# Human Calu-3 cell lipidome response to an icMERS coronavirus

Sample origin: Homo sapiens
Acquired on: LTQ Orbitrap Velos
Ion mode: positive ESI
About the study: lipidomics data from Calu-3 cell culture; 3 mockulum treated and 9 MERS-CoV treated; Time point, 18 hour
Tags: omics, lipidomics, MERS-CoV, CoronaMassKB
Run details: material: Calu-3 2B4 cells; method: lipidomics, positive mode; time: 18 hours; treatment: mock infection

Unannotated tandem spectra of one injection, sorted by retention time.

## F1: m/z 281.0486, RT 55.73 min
109.0787:4.6
123.1015:5.6
151.0793:6.6
153.0634:7.5
163.1987:8.7
170.2158:4.3
221.2690:5.9
223.2099:3.5
263.3073:100.0
264.2330:46.3
265.1432:20.1
266.0781:3.2
267.0941:5.4

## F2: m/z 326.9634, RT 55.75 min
89.1091:18.3
133.0542:15.4
174.9893:15.3
177.1656:6.0
226.9943:3.6
231.1673:3.9
245.2522:5.7
249.1411:4.9
250.9974:100.0
256.2389:8.7
266.0377:31.4
267.0538:92.9
268.3080:11.8
271.0321:9.6
281.2789:8.4
285.2849:5.8
299.2917:12.0
308.2890:14.0
309.1876:41.8

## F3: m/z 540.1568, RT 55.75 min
147.0651:26.2
148.0643:4.5
149.0444:38.1
149.0618:14.7
150.0433:8.5
151.0412:27.3
221.0833:8.5
222.0839:3.6
223.0793:9.4
225.0607:5.7
281.0504:28.5
282.0508:24.4
283.0474:100.0
284.0477:31.9
285.0443:38.0
299.0605:11.6
300.0612:11.6
301.0579:44.7
302.0582:15.6
303.0552:17.8
328.9619:11.7
329.9613:6.3
330.9596:10.5
343.0149:16.3
344.0147:6.3
345.0121:11.7
346.9732:8.6
347.9729:5.2
348.9704:9.1
361.0250:7.9
362.0232:3.7
363.0237:5.5
417.0335:20.4
418.0338:18.7
419.0314:64.3
507.1012:5.7

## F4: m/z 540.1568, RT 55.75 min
282.0913:3.3
283.0571:12.2
284.0817:4.8
285.1031:5.4
506.2506:3.5
507.1891:40.2
523.1608:100.0

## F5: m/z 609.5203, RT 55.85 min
135.0520:3.6
145.0062:4.3
171.0462:3.3
173.0355:3.5
175.1111:3.5
185.0179:3.4
187.0413:3.2
199.0824:4.1
201.0968:3.2
203.1289:3.9
213.0979:3.1
215.0459:3.1
261.2114:5.1
267.1638:3.0
269.2008:7.3
277.2049:5.8
279.2459:100.0
285.1742:7.6
287.2396:6.2
305.2627:25.3
311.2045:6.6
313.2263:3.4
355.1352:4.7
517.5649:8.2
535.5104:6.0
591.5656:32.9

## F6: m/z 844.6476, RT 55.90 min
110.0159:3.3
124.9996:3.7
146.9814:11.2
184.0728:100.0
210.0488:3.5
639.5634:4.7
657.7789:3.7
661.5386:9.0
785.5325:14.4
806.3710:3.1

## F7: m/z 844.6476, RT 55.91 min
184.0341:7.9
658.7723:3.1
659.7005:16.9
784.6252:14.6
785.6456:77.1
786.6899:100.0

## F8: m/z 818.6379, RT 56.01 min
183.9950:100.0
309.3473:3.1
504.3765:44.8
505.5021:14.1
506.4968:4.6
552.4368:6.1
631.6197:3.7
632.6437:4.4
633.6605:39.4
676.8412:22.4
677.5674:47.0
720.6095:4.0
758.5919:4.3
759.5891:31.2
760.6227:11.2
800.8257:3.2

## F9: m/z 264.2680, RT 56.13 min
67.0962:4.8
70.0085:9.6
82.1161:18.6
83.0775:16.8
95.1058:14.6
109.0484:4.9
113.0606:9.4
120.1150:7.7
123.1475:6.9
136.1176:5.0
138.1755:6.2
142.1107:5.2
149.1446:13.9
150.0632:15.2
151.0939:5.8
151.9977:5.9
154.1317:8.6
163.1336:6.4
165.1839:18.1
170.1557:5.0
175.1842:6.0
176.9726:9.4
179.1027:7.2
182.2130:9.7
184.1473:6.0
186.1919:9.2
193.0483:11.0
204.0852:27.7
208.2043:5.2
218.2525:6.8
222.0869:10.4
223.1404:6.9
229.0266:10.9
246.1969:100.0
247.1963:31.9
255.2152:9.8

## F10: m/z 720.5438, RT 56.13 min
184.0729:100.0
185.0765:14.2
186.0774:3.4
579.5238:21.1

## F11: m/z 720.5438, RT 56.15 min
184.0098:22.9
185.0054:3.3
577.5812:9.5
578.6107:12.7
579.5859:100.0

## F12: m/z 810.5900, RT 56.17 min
184.0795:12.1
625.6726:3.0
626.6273:17.8
627.5923:5.7
750.5111:100.0
751.3588:30.4

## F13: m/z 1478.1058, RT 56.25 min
692.6539:56.3
706.7084:10.8
717.8170:8.0
718.7213:100.0
732.6281:16.7
733.6708:7.8
734.7570:7.0
744.8057:8.4
746.6730:5.7
760.7074:85.8
774.8765:11.3
786.6099:28.6
787.6433:9.3
788.6347:3.7
800.6720:8.7
901.9885:3.6
943.7584:5.1
969.8585:3.1
1419.2546:10.4

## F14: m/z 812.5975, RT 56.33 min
183.9894:100.0
185.0188:18.7
185.9868:4.5
207.8731:3.2
605.6055:3.2
627.6046:5.7
725.5787:4.1
752.5972:10.2
753.5940:4.3

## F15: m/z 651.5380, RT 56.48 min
140.9659:7.2
143.0628:6.8
145.0143:8.7
147.0653:5.1
155.0280:7.5
157.0248:8.2
159.0522:8.6
161.0487:6.4
167.0152:5.3
169.0248:9.4
171.0430:8.2
173.0633:7.5
181.0650:6.3
183.0683:8.2
185.0644:8.9
187.0731:5.4
195.0936:5.5
197.0801:9.1
199.0922:8.9
201.0851:8.9
209.0703:6.0
211.0894:8.3
213.1624:6.0
223.0912:7.1
225.0874:6.8
227.1197:4.2
237.1125:4.6
239.1635:6.5
249.2835:4.4
253.1302:6.6
267.2083:10.9
293.2088:6.2
325.3338:5.1
341.3300:100.0
367.3807:10.5
633.6770:6.7

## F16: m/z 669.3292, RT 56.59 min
277.2733:13.1
295.2652:100.0
296.2122:5.4
339.9928:36.9
651.5126:14.4
652.3359:58.4
653.2999:4.3

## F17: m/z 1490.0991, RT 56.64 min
603.6064:66.2
604.5876:100.0
605.5938:49.1
744.5533:46.4
745.6085:79.7
746.6168:42.5
760.7626:3.4

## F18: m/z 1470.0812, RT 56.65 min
363.3586:7.4
364.2993:5.6
585.6047:4.2
603.5801:100.0
726.4991:45.8
744.4912:69.5
966.8672:9.2

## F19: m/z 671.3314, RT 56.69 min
277.3242:4.9
295.2755:47.2
296.2888:19.9
297.2869:29.0
340.0182:9.1
341.1622:10.0
341.9985:15.4
652.6032:6.5
654.2356:100.0
654.8433:3.5

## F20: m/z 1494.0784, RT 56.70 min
341.3478:3.5
363.2343:3.6
364.3192:5.9
392.3958:18.1
603.5541:100.0
609.5747:5.0
627.5905:40.7
707.6216:4.8
708.7072:6.5
719.6790:4.9
720.7565:5.5
726.6898:21.8
732.6121:12.5
733.9795:18.7
734.6295:67.3
744.6284:72.0
746.6803:8.2
747.6838:4.6
748.6930:21.6
749.6906:6.0
750.5643:89.5
760.6168:74.6
761.6107:10.0
762.6567:12.7
767.7535:6.3
768.6138:37.5
774.6593:31.4
775.7246:11.2
776.7031:5.4
788.6693:3.9
943.6775:8.3
966.7462:7.4
990.9233:11.0
994.9757:14.6
1434.5815:3.4
1435.3451:9.2

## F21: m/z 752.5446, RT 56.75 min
359.2925:17.0
360.2948:25.9
361.3891:18.1
363.3400:9.4
364.2907:40.0
365.2977:50.9
366.2982:26.3
387.3539:9.3
388.3384:19.1
389.3745:16.3
390.3182:29.5
391.3381:5.2
392.3503:69.8
393.3420:100.0
394.3360:53.6
611.6137:49.0
693.5411:3.1
733.6476:8.5
734.6489:52.1

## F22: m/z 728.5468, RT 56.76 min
95.0849:3.2
266.2827:3.7
267.2869:3.7
363.2883:52.2
364.2915:100.0
365.2937:67.3
366.2654:7.4

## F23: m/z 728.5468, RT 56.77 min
363.3510:16.3
364.3020:88.7
365.2607:100.0
366.2482:44.0
587.6809:4.8
710.6078:23.5

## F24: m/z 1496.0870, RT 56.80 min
341.3668:11.5
363.2198:11.3
364.2444:13.5
392.3306:10.6
603.6577:26.7
604.5823:34.4
605.4824:11.7
627.6383:41.3
628.6166:71.2
629.5931:34.6
721.6774:14.7
726.6147:35.9
727.6815:43.3
728.6392:19.9
733.6501:12.9
734.6873:55.5
735.7012:81.4
736.6783:25.8
744.5367:23.9
745.5881:31.8
748.5781:100.0
749.8229:11.5
750.6586:24.5
751.6104:20.6
752.7581:22.6
760.5668:60.7
761.7028:91.3
762.6875:71.9
763.7491:15.2
768.4882:62.8
769.5116:53.1
770.4803:54.1
775.5935:42.1
884.7230:10.4
992.9171:11.3
1437.1511:14.5

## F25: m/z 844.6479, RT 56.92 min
183.9784:9.7
309.9865:4.9
462.3990:6.5
484.5012:3.3
604.3172:3.8
657.4971:3.7
659.6709:71.1
661.3522:6.0
703.7178:18.6
784.7669:12.5
785.6809:51.1
786.6619:100.0
814.7290:3.9
826.7448:13.3
844.6470:20.0

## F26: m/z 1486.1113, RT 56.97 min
577.6188:5.9
627.6276:14.9
718.6934:57.8
732.6295:20.9
740.7239:3.5
741.6892:3.3
768.5530:100.0
782.6036:7.8
901.7156:3.7
951.7206:4.9
1427.2916:4.2

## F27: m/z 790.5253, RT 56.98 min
184.0107:6.7
605.6212:76.4
649.5657:97.0
667.6016:6.7
731.5404:3.2
747.5213:100.0

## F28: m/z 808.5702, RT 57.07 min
124.9996:4.3
146.9816:25.2
184.0729:100.0
603.5337:10.4
625.5154:16.2

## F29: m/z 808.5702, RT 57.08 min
184.0087:16.3
625.6026:18.1
749.5671:100.0

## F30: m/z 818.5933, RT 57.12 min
183.9733:100.0
508.4308:3.3
550.3628:17.0
633.6252:51.2
676.6015:9.6
677.6116:17.5
758.5344:12.0
759.5728:68.9
774.5767:11.7
775.5777:12.5

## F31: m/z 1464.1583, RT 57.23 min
718.7665:10.9
719.7697:18.0
720.7110:100.0
734.7218:11.6
744.7045:73.0
745.6842:17.4
746.6977:11.0
758.7174:13.1
903.7374:4.9
927.7374:8.7
1405.2234:6.0

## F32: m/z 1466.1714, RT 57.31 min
719.7787:3.7
720.7575:87.4
721.7216:100.0
722.7062:53.1
734.7465:9.9
735.7214:12.7
736.7544:6.8
744.7095:37.4
745.7329:71.4
746.7156:60.6
747.7207:4.1
758.7169:6.9
759.7339:13.3
760.8068:11.8
903.7511:5.5
904.8164:4.5
905.8398:3.1
928.8129:8.8
929.7583:8.1
1407.2090:11.7

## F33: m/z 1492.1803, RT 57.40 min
718.6805:13.2
721.7266:3.6
744.7324:25.9
745.7900:43.6
746.7640:100.0
747.7234:60.6
748.6881:34.7
758.7069:4.2
759.7208:8.1
760.7438:15.6
761.7446:7.2
762.7150:4.6
771.7077:3.6
774.6936:16.2
928.8035:5.2
929.7671:8.6
930.7823:3.2
1433.2462:8.2

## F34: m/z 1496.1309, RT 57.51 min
104.1066:5.1
114.9703:3.8
121.1424:4.0
124.9989:6.3
184.0727:100.0
185.0768:20.7
186.0765:10.1
198.0873:10.0
266.1114:3.6
283.3484:4.2
464.3488:8.5
685.9086:4.1
873.1853:3.9
1038.9631:5.2
1150.8042:4.0
1157.4406:5.0
1272.6421:4.6

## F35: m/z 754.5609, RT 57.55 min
93.0692:3.1
95.0852:4.2
120.9657:9.7
121.1010:3.1
146.9812:3.1
164.0079:31.0
266.2837:5.5
267.2872:6.7
364.2604:13.3
365.2634:17.8
366.2659:7.3
389.3039:49.8
390.3073:100.0
391.3101:73.6
591.5323:21.9
613.5143:29.1
695.5021:4.4
711.4913:12.9

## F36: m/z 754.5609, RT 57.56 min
266.2445:3.5
267.3157:3.8
364.2699:78.2
365.2802:100.0
366.2681:49.7
389.3189:23.3
390.3264:49.6
391.3233:35.3
613.5724:22.0
695.5648:19.5
711.5366:40.2
735.8998:5.0
736.6272:35.6

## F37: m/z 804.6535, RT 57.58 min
605.6223:100.0
619.6068:12.8
745.5892:7.1
746.6656:21.6
747.5517:8.1

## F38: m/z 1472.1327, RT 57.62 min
577.5851:18.8
585.8346:25.4
591.4987:25.3
604.7433:10.5
628.8299:23.6
629.6548:17.7
698.3481:5.5
720.5760:11.6
722.7521:26.4
724.4567:100.0
726.4745:24.4
728.4206:12.1
735.9603:18.8
748.7227:37.0
750.6562:35.2
751.7125:25.5
752.6857:32.9
757.9761:26.2
766.7682:8.7
767.9264:4.4
768.7780:10.7
769.9476:14.9
770.7482:17.5
795.7197:7.3
796.7012:36.2
835.4226:7.0
932.7653:10.3
992.1017:19.7
1187.5225:25.7
1410.9028:17.1
1453.7339:4.5

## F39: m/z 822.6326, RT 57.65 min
183.9554:100.0
184.9083:9.9
185.9303:3.3
639.5838:10.5
763.5484:54.7

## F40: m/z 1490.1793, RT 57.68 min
720.6463:3.6
744.6254:58.1
745.7555:5.6
746.6728:100.0
758.6737:11.5
760.6823:11.7
927.6584:6.8
929.7354:4.0
1431.2030:4.7
